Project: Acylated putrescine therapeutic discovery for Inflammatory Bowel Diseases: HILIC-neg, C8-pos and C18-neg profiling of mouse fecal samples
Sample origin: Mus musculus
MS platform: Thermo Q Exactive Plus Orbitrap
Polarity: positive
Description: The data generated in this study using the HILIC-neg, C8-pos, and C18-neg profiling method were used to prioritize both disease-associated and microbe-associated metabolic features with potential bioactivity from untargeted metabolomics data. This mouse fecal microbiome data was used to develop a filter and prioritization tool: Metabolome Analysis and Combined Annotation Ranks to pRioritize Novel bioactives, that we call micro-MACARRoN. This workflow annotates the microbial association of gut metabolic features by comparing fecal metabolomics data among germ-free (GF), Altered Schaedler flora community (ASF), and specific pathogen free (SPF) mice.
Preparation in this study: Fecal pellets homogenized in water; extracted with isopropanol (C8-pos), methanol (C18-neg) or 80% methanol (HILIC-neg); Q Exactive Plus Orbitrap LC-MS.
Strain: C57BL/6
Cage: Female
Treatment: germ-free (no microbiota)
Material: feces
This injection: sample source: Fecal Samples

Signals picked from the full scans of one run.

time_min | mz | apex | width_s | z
6.51 | 659.147 | 4.3e5 | 6 | -
6.51 | 644.469 | 4.2e5 | 6 | -
6.51 | 630.464 | 2.7e5 | 1 | -
6.51 | 508.055 | 2.6e5 | 9 | -
6.51 | 282.279 | 2.3e5 | 5 | -
6.51 | 437.447 | 2.2e5 | 5 | -
6.51 | 371.391 | 5.7e5 | 5 | -
6.51 | 546.401 | 4.0e5 | 20 | -
6.51 | 659.816 | 3.5e5 | 2 | -
6.51 | 683.154 | 2.4e5 | 4 | 3
6.51 | 240.232 | 2.3e5 | 4 | -
6.52 | 322.319 | 5.7e5 | 5 | -
6.52 | 302.938 | 2.5e5 | 129 | -
6.52 | 724.683 | 5.4e5 | 3 | -
6.52 | 644.805 | 4.9e5 | 6 | 3
6.52 | 752.564 | 7.6e5 | 9 | 2
6.52 | 448.415 | 5.8e5 | 4 | 1
6.53 | 411.336 | 9.2e5 | 4 | -
6.53 | 411.431 | 3.4e5 | 5 | 1
6.53 | 668.477 | 2.9e5 | 4 | -
6.53 | 507.720 | 2.8e5 | 8 | -
6.54 | 737.194 | 2.5e5 | 2 | 3
6.54 | 413.378 | 7.2e5 | 4 | 1
6.54 | 295.300 | 6.9e5 | 3 | -
6.54 | 444.386 | 4.7e5 | 4 | 1
6.54 | 767.637 | 3.4e5 | 2 | -
6.54 | 443.389 | 2.5e5 | 5 | -
6.54 | 725.686 | 2.3e5 | 3 | -
6.55 | 453.371 | 3.9e5 | 12 | -
6.55 | 435.325 | 3.6e5 | 4 | -
6.55 | 471.300 | 3.4e5 | 3 | 1
6.55 | 668.812 | 3.1e5 | 6 | 3
6.55 | 477.317 | 2.9e5 | 3 | -
6.55 | 673.820 | 2.4e5 | 2 | -
6.55 | 313.310 | 2.1e5 | 4 | -
6.55 | 706.397 | 2.1e5 | 3 | -
6.55 | 629.795 | 3.7e5 | 6 | 3
6.55 | 739.607 | 2.6e5 | 3 | 1
6.55 | 601.114 | 2.4e5 | 6 | -
6.55 | 654.471 | 2.1e5 | 5 | -
6.56 | 615.120 | 4.4e5 | 4 | 3
6.56 | 712.414 | 3.1e5 | 3 | -
6.56 | 330.699 | 2.3e5 | 5 | -
6.56 | 639.461 | 3.2e5 | 9 | 3
6.56 | 971.753 | 1.0e6 | 3 | 1
6.56 | 600.446 | 3.9e5 | 5 | -
6.56 | 586.104 | 2.8e5 | 7 | -
6.56 | 827.638 | 2.6e5 | 4 | 1
6.56 | 520.378 | 2.4e5 | 4 | -
6.57 | 922.748 | 7.0e5 | 5 | 1
6.57 | 653.802 | 3.0e5 | 6 | 3
6.57 | 639.126 | 3.5e5 | 9 | -
6.58 | 600.779 | 3.2e5 | 9 | -
6.59 | 281.248 | 5.6e5 | 4 | 1
6.59 | 798.496 | 8.5e5 | 3 | 1
6.59 | 601.387 | 5.5e5 | 5 | 1
6.59 | 263.237 | 5.4e5 | 5 | 1
6.59 | 345.277 | 4.3e5 | 4 | -
6.59 | 585.770 | 3.3e5 | 7 | 1
6.60 | 340.321 | 1.2e6 | 4 | 1
6.60 | 778.633 | 3.2e5 | 15 | 1
6.60 | 449.340 | 2.1e5 | 8 | -
6.60 | 427.358 | 9.0e5 | 5 | 1
6.60 | 354.337 | 2.3e5 | 7 | -
6.60 | 708.180 | 3.1e5 | 7 | 3
6.60 | 848.126 | 2.4e5 | 6 | -
6.61 | 722.521 | 3.5e5 | 6 | 3
6.62 | 624.785 | 3.4e5 | 6 | 3
6.62 | 693.839 | 2.3e5 | 6 | -
6.62 | 847.623 | 2.1e5 | 8 | -
6.62 | 410.318 | 5.8e5 | 8 | -
6.62 | 571.094 | 3.2e5 | 6 | -
6.63 | 395.368 | 7.3e5 | 5 | 1
6.63 | 411.326 | 7.2e5 | 4 | 1
6.63 | 707.845 | 3.4e5 | 5 | -
6.63 | 610.110 | 2.9e5 | 7 | -
6.63 | 428.352 | 2.7e5 | 4 | -
6.63 | 449.282 | 2.7e5 | 3 | 1
6.63 | 934.748 | 2.5e5 | 5 | 1
6.63 | 471.382 | 2.1e5 | 4 | -
6.64 | 693.169 | 3.9e5 | 6 | 3
6.64 | 433.308 | 3.2e5 | 4 | 1
6.64 | 613.387 | 3.1e5 | 4 | 1
6.64 | 409.313 | 2.7e5 | 16 | -
6.64 | 571.428 | 2.5e5 | 7 | 3
6.64 | 810.496 | 3.5e5 | 5 | 1
6.64 | 826.112 | 2.5e5 | 7 | 2
6.65 | 477.370 | 4.1e5 | 9 | -
6.65 | 421.322 | 3.3e5 | 11 | 1
6.65 | 678.495 | 3.2e5 | 7 | 3
6.65 | 556.419 | 2.9e5 | 7 | 3
6.65 | 609.776 | 2.8e5 | 8 | 1
6.65 | 595.101 | 2.8e5 | 7 | -
6.65 | 825.611 | 2.6e5 | 6 | 1
6.66 | 450.358 | 9.0e5 | 10 | -
6.66 | 457.272 | 3.0e5 | 8 | -
6.66 | 803.598 | 2.9e5 | 9 | 1
6.67 | 541.743 | 2.1e5 | 7 | 3
6.67 | 429.373 | 1.0e6 | 5 | 1
6.67 | 663.819 | 3.6e5 | 7 | 1
6.67 | 595.436 | 2.8e5 | 7 | -
6.68 | 782.086 | 6.1e5 | 10 | -
6.68 | 585.432 | 3.2e5 | 3 | -
6.68 | 804.099 | 2.8e5 | 8 | -
6.68 | 385.347 | 4.2e5 | 4 | 1
6.68 | 638.423 | 2.6e5 | 4 | 1
6.68 | 425.340 | 1.2e6 | 4 | 1
6.68 | 527.402 | 3.6e5 | 7 | -
6.69 | 451.355 | 4.6e5 | 6 | -
6.69 | 664.487 | 2.6e5 | 7 | -
6.69 | 781.585 | 7.8e5 | 9 | 1
6.70 | 649.143 | 4.0e5 | 7 | 3
6.70 | 664.153 | 4.0e5 | 7 | -
6.70 | 381.334 | 2.3e5 | 4 | -
6.71 | 350.342 | 9.0e5 | 5 | 1
6.71 | 634.802 | 3.9e5 | 9 | 3
6.72 | 527.068 | 3.9e5 | 9 | -
6.72 | 634.470 | 3.6e5 | 7 | 1
6.72 | 688.160 | 2.3e5 | 7 | -
6.73 | 393.316 | 8.5e5 | 4 | 1
6.73 | 673.149 | 2.5e5 | 7 | 3
6.73 | 580.435 | 7.8e5 | 5 | 1
6.74 | 591.418 | 4.2e5 | 16 | -
6.74 | 620.461 | 2.2e5 | 8 | -
6.75 | 658.809 | 2.7e5 | 9 | -
6.75 | 450.431 | 7.7e5 | 4 | 1
6.75 | 598.434 | 2.7e5 | 4 | -
6.76 | 742.202 | 2.7e5 | 6 | -
6.76 | 643.798 | 2.9e5 | 8 | 3
6.76 | 658.474 | 2.8e5 | 6 | -
6.77 | 619.792 | 3.9e5 | 8 | 3
6.77 | 538.388 | 2.1e5 | 5 | 1
6.77 | 629.123 | 2.5e5 | 8 | -
6.77 | 741.868 | 2.5e5 | 7 | -
6.78 | 582.474 | 5.5e5 | 4 | 1
6.78 | 727.527 | 3.5e5 | 6 | 3
6.78 | 605.786 | 2.7e5 | 6 | -
6.78 | 605.117 | 4.4e5 | 8 | -
6.78 | 590.444 | 4.2e5 | 7 | -
6.79 | 629.457 | 3.2e5 | 7 | 1
6.80 | 624.446 | 5.9e5 | 4 | 1
6.80 | 876.645 | 2.6e5 | 6 | 2
6.80 | 936.764 | 8.6e5 | 5 | 1
6.80 | 590.776 | 4.4e5 | 7 | 3
6.80 | 605.452 | 3.9e5 | 7 | -
6.80 | 854.632 | 3.5e5 | 6 | -
6.80 | 727.192 | 2.8e5 | 7 | 1
6.80 | 596.526 | 2.6e5 | 3 | 1
6.80 | 929.707 | 2.5e5 | 5 | 1
6.81 | 608.489 | 5.8e5 | 5 | -
6.81 | 712.517 | 3.4e5 | 6 | 1
6.81 | 713.186 | 3.2e5 | 6 | -
6.81 | 614.782 | 3.2e5 | 6 | 3
6.81 | 569.434 | 1.2e6 | 5 | 1
6.81 | 957.739 | 2.4e5 | 6 | 1
6.81 | 399.390 | 5.2e5 | 5 | -
6.81 | 661.399 | 5.1e5 | 5 | 1
6.81 | 576.435 | 2.4e5 | 8 | -
6.82 | 567.421 | 7.2e5 | 5 | -
6.82 | 616.406 | 6.0e5 | 6 | -
6.82 | 667.416 | 4.6e5 | 5 | 1
6.82 | 712.851 | 3.8e5 | 6 | -
6.82 | 352.358 | 3.2e5 | 4 | 1
6.82 | 549.411 | 2.2e5 | 4 | -
6.82 | 675.415 | 2.1e5 | 5 | 1
6.82 | 424.334 | 6.0e5 | 4 | -
6.82 | 423.326 | 4.1e5 | 5 | -
6.82 | 629.791 | 2.4e5 | 6 | -
6.83 | 653.455 | 8.9e5 | 5 | 1
6.83 | 729.387 | 2.6e5 | 4 | -
6.83 | 609.493 | 2.5e5 | 5 | -
6.83 | 425.342 | 9.2e5 | 4 | 1
6.83 | 575.766 | 4.2e5 | 9 | 1
6.83 | 636.458 | 2.1e5 | 3 | 1
6.84 | 433.332 | 9.3e5 | 8 | -
6.84 | 561.090 | 3.9e5 | 8 | 3
6.84 | 697.841 | 3.8e5 | 7 | 3
6.84 | 855.134 | 2.9e5 | 7 | 2
6.84 | 606.450 | 2.9e5 | 4 | 1
6.84 | 614.448 | 2.4e5 | 9 | -
6.84 | 657.434 | 5.6e5 | 4 | 1
6.84 | 683.165 | 5.0e5 | 6 | 3
6.84 | 585.432 | 4.5e5 | 6 | 1
6.84 | 811.608 | 4.1e5 | 10 | -
6.84 | 447.324 | 3.2e5 | 4 | -
6.84 | 635.452 | 3.0e5 | 4 | -
6.84 | 721.847 | 2.3e5 | 2 | -
6.85 | 576.100 | 4.3e5 | 7 | -
6.85 | 833.120 | 3.4e5 | 8 | -
6.85 | 698.510 | 3.1e5 | 7 | -
6.85 | 455.314 | 2.8e5 | 11 | 1
6.85 | 434.335 | 2.5e5 | 7 | -
6.85 | 600.107 | 2.2e5 | 7 | -
6.86 | 832.619 | 3.7e5 | 9 | -
6.86 | 669.159 | 3.6e5 | 5 | -
6.86 | 608.690 | 2.5e5 | 5 | -
6.86 | 608.941 | 2.3e5 | 2 | -
6.86 | 811.107 | 7.1e5 | 10 | -
6.87 | 453.371 | 7.7e5 | 5 | 1
6.87 | 546.749 | 5.8e5 | 10 | -
6.87 | 423.345 | 2.8e5 | 4 | 1
6.88 | 810.605 | 8.9e5 | 10 | -
6.88 | 413.378 | 5.0e5 | 5 | 1
6.88 | 668.490 | 4.5e5 | 8 | 3
6.89 | 546.417 | 5.9e5 | 10 | -
6.89 | 586.677 | 2.5e5 | 4 | -
6.89 | 597.683 | 2.4e5 | 7 | 2
6.89 | 399.347 | 2.2e5 | 6 | -
6.90 | 653.815 | 4.4e5 | 9 | 3
6.90 | 547.084 | 3.0e5 | 10 | -
6.90 | 575.670 | 2.2e5 | 6 | 2
6.91 | 439.355 | 2.9e5 | 5 | -
6.91 | 677.821 | 2.1e5 | 6 | -
6.92 | 692.831 | 2.3e5 | 9 | -
6.93 | 639.139 | 5.9e5 | 7 | 3
6.93 | 761.215 | 2.3e5 | 6 | 3
6.93 | 678.155 | 2.3e5 | 7 | -
6.94 | 280.189 | 2.2e5 | 138 | -
6.94 | 575.420 | 2.1e5 | 7 | 2
6.95 | 624.465 | 5.6e5 | 7 | 3
6.95 | 663.146 | 2.3e5 | 8 | -
6.95 | 609.788 | 5.5e5 | 8 | 3
6.95 | 746.539 | 2.7e5 | 5 | 3
6.95 | 633.795 | 2.6e5 | 7 | -
6.95 | 564.413 | 2.3e5 | 5 | -
6.96 | 905.666 | 2.6e5 | 7 | 2
6.96 | 553.657 | 2.5e5 | 4 | 2
6.96 | 516.478 | 3.5e5 | 4 | 1
6.96 | 731.864 | 3.3e5 | 7 | 3
6.96 | 648.470 | 2.2e5 | 9 | -
6.97 | 663.480 | 2.6e5 | 7 | -
6.97 | 883.654 | 2.7e5 | 8 | -
6.97 | 648.805 | 2.4e5 | 8 | -
6.98 | 397.347 | 1.0e6 | 4 | 1
6.98 | 419.329 | 2.2e5 | 4 | -
6.98 | 400.379 | 3.5e5 | 5 | 1
7.00 | 717.188 | 3.8e5 | 7 | 3
7.00 | 703.182 | 3.1e5 | 7 | -
7.01 | 393.334 | 9.5e5 | 3 | 1
7.01 | 814.528 | 5.8e5 | 5 | 1
7.01 | 595.448 | 5.5e5 | 9 | 3
7.01 | 702.847 | 4.8e5 | 7 | -
7.01 | 617.419 | 4.7e5 | 5 | 1
7.01 | 884.155 | 3.1e5 | 7 | 2
7.01 | 623.201 | 2.5e5 | 5 | -
7.01 | 634.130 | 2.3e5 | 8 | 3
7.01 | 861.640 | 4.0e5 | 8 | 1
7.01 | 399.399 | 3.0e5 | 5 | 1
7.01 | 717.857 | 2.8e5 | 9 | -
7.01 | 580.772 | 5.3e5 | 8 | -
7.02 | 566.097 | 8.5e5 | 10 | -
7.02 | 595.113 | 5.3e5 | 9 | -
7.02 | 692.469 | 3.1e5 | 5 | -
7.02 | 383.331 | 1.2e6 | 5 | 1
7.02 | 597.493 | 8.5e5 | 4 | -
7.02 | 702.513 | 4.3e5 | 8 | 1
7.02 | 579.463 | 3.3e5 | 4 | 1
7.02 | 615.369 | 2.2e5 | 13 | -
7.02 | 619.120 | 2.2e5 | 9 | -
7.02 | 488.447 | 2.1e5 | 5 | -
7.02 | 732.685 | 2.1e5 | 4 | 1
7.02 | 973.806 | 2.1e5 | 3 | 1
7.03 | 840.128 | 8.5e5 | 10 | -
7.03 | 421.383 | 7.8e5 | 4 | 1
7.03 | 862.141 | 3.7e5 | 9 | 1
7.03 | 485.361 | 2.5e5 | 5 | 1
7.03 | 411.324 | 2.8e5 | 4 | 1
7.04 | 580.438 | 5.6e5 | 9 | -
7.04 | 687.837 | 5.2e5 | 7 | 3
7.04 | 608.433 | 5.2e5 | 4 | -
7.04 | 404.411 | 3.0e5 | 4 | 1
7.05 | 839.627 | 9.2e5 | 8 | -
7.05 | 566.431 | 4.9e5 | 9 | -
7.05 | 688.506 | 3.9e5 | 7 | -
7.05 | 325.311 | 2.4e5 | 4 | -
7.05 | 445.368 | 2.4e5 | 5 | -
7.05 | 371.400 | 4.9e5 | 4 | 1
7.05 | 565.762 | 8.4e5 | 10 | 1
7.05 | 464.411 | 4.4e5 | 4 | 1
7.05 | 581.107 | 3.0e5 | 11 | -
7.05 | 553.441 | 2.3e5 | 4 | 1
7.06 | 673.162 | 5.6e5 | 7 | 1
7.06 | 673.831 | 4.0e5 | 8 | -
7.06 | 469.366 | 3.9e5 | 5 | 1
7.06 | 575.423 | 3.6e5 | 4 | 1
7.06 | 780.562 | 2.4e5 | 6 | 3
7.06 | 589.930 | 2.1e5 | 7 | -
7.06 | 934.642 | 6.1e5 | 3 | 1
7.06 | 939.597 | 4.6e5 | 3 | 1
7.06 | 594.450 | 2.9e5 | 4 | -
7.06 | 447.384 | 2.4e5 | 4 | 1
7.07 | 658.487 | 6.6e5 | 7 | -
7.07 | 840.630 | 4.4e5 | 10 | -
7.07 | 590.181 | 2.7e5 | 6 | -
7.07 | 659.155 | 4.5e5 | 7 | -
7.08 | 673.497 | 5.9e5 | 9 | 1
7.08 | 590.429 | 2.4e5 | 9 | -
7.08 | 766.556 | 2.2e5 | 7 | -
7.09 | 658.821 | 7.0e5 | 8 | -
7.09 | 601.188 | 2.6e5 | 6 | -
7.09 | 682.827 | 2.1e5 | 7 | -
7.10 | 751.880 | 2.4e5 | 6 | -
7.10 | 578.924 | 2.4e5 | 7 | 2
7.11 | 629.136 | 7.1e5 | 9 | -
7.11 | 751.546 | 4.0e5 | 8 | -
7.11 | 409.347 | 3.0e5 | 5 | 1
7.11 | 567.917 | 2.3e5 | 6 | -
7.11 | 682.493 | 2.0e5 | 6 | -
7.11 | 449.154 | 6.0e5 | 134 | -
7.11 | 629.805 | 5.1e5 | 8 | -
7.11 | 498.347 | 3.5e5 | 11 | 1
7.11 | 935.189 | 2.5e5 | 8 | -
7.11 | 765.886 | 2.4e5 | 9 | 3
7.12 | 643.811 | 7.1e5 | 8 | 3
7.12 | 252.046 | 2.6e5 | 33 | -
7.12 | 579.175 | 2.3e5 | 7 | -
7.12 | 668.152 | 2.8e5 | 6 | -
7.12 | 503.302 | 2.7e5 | 9 | -
7.13 | 751.211 | 3.4e5 | 7 | -
7.13 | 419.350 | 2.2e5 | 5 | 1
7.13 | 568.168 | 2.7e5 | 6 | -
7.13 | 522.393 | 2.1e5 | 4 | 1
7.14 | 416.410 | 5.4e5 | 5 | -
7.14 | 467.387 | 4.1e5 | 4 | 1
7.14 | 630.139 | 2.2e5 | 7 | -
7.14 | 399.384 | 4.5e5 | 5 | -
7.14 | 629.470 | 7.0e5 | 9 | -
7.14 | 556.910 | 2.4e5 | 5 | -
7.14 | 557.161 | 2.4e5 | 7 | 2
7.15 | 397.416 | 4.9e5 | 4 | 1
7.15 | 546.403 | 2.7e5 | 10 | -
7.15 | 638.801 | 2.5e5 | 7 | -
7.15 | 736.536 | 3.9e5 | 7 | 3
7.15 | 637.711 | 2.0e5 | 6 | 2
7.16 | 722.195 | 5.3e5 | 8 | 3
7.16 | 934.687 | 2.5e5 | 8 | 1
7.16 | 557.412 | 2.4e5 | 5 | -
7.16 | 614.461 | 7.7e5 | 8 | 3
7.16 | 546.155 | 2.6e5 | 5 | 2
7.16 | 535.148 | 2.2e5 | 6 | -
7.16 | 653.142 | 2.2e5 | 7 | 3
7.17 | 707.520 | 5.8e5 | 9 | -
7.17 | 626.955 | 2.4e5 | 5 | -
7.18 | 912.674 | 3.4e5 | 8 | 2
7.18 | 431.353 | 1.0e6 | 4 | -
7.18 | 453.371 | 4.8e5 | 9 | 1
7.18 | 545.904 | 2.8e5 | 6 | -
7.18 | 407.329 | 1.2e6 | 4 | 1
7.18 | 599.785 | 6.6e5 | 9 | 3
7.18 | 585.779 | 6.4e5 | 10 | -
7.18 | 721.860 | 4.7e5 | 7 | 1
7.18 | 626.705 | 2.2e5 | 7 | 2
7.18 | 638.467 | 2.1e5 | 9 | -
7.19 | 707.185 | 5.5e5 | 6 | 1
7.19 | 707.854 | 4.3e5 | 7 | -
7.19 | 890.661 | 4.1e5 | 9 | 2
7.19 | 453.335 | 3.5e5 | 4 | 1
7.19 | 432.356 | 2.9e5 | 4 | -
7.19 | 615.698 | 2.8e5 | 3 | -
7.19 | 534.897 | 2.1e5 | 6 | 2
7.19 | 548.409 | 2.1e5 | 4 | -
7.20 | 397.368 | 4.5e5 | 4 | 1
7.20 | 693.512 | 2.2e5 | 6 | -
7.20 | 650.444 | 2.8e5 | 4 | -
7.21 | 692.844 | 6.7e5 | 8 | -
7.21 | 433.409 | 5.6e5 | 4 | 1
7.21 | 416.381 | 4.6e5 | 3 | -
7.21 | 552.429 | 3.9e5 | 5 | -
7.21 | 397.383 | 2.9e5 | 4 | 1
7.21 | 439.367 | 2.4e5 | 4 | -
7.22 | 397.347 | 7.8e5 | 4 | 1
7.22 | 446.421 | 2.9e5 | 4 | 1
7.22 | 586.113 | 2.7e5 | 10 | -
7.22 | 564.463 | 2.1e5 | 3 | 1
7.22 | 561.416 | 2.1e5 | 4 | 1
7.22 | 585.110 | 1.2e6 | 10 | 3
7.22 | 868.648 | 8.6e5 | 9 | 2
7.22 | 693.178 | 4.0e5 | 8 | -
7.22 | 800.244 | 2.2e5 | 7 | -
7.22 | 677.834 | 7.4e5 | 8 | 3
7.22 | 600.453 | 5.8e5 | 10 | -
7.22 | 569.416 | 4.4e5 | 4 | 1
7.22 | 604.692 | 2.6e5 | 7 | 2
7.22 | 604.438 | 2.2e5 | 5 | 2
7.22 | 785.903 | 2.1e5 | 7 | -
7.23 | 593.685 | 3.4e5 | 6 | -
7.24 | 692.510 | 6.0e5 | 8 | -
7.24 | 869.651 | 4.6e5 | 10 | -
7.24 | 785.234 | 2.4e5 | 6 | 3
7.25 | 678.837 | 2.1e5 | 9 | -
7.25 | 770.558 | 3.4e5 | 6 | -
7.25 | 800.579 | 2.8e5 | 7 | -
7.26 | 478.426 | 4.5e5 | 4 | 1
7.26 | 663.494 | 8.5e5 | 9 | 3
7.26 | 582.427 | 2.4e5 | 7 | 2
7.26 | 593.435 | 2.3e5 | 7 | 2
7.27 | 770.893 | 3.4e5 | 7 | 3
7.27 | 682.449 | 3.3e5 | 4 | 1
7.27 | 599.448 | 7.0e5 | 5 | -
7.27 | 653.455 | 3.7e5 | 5 | 1
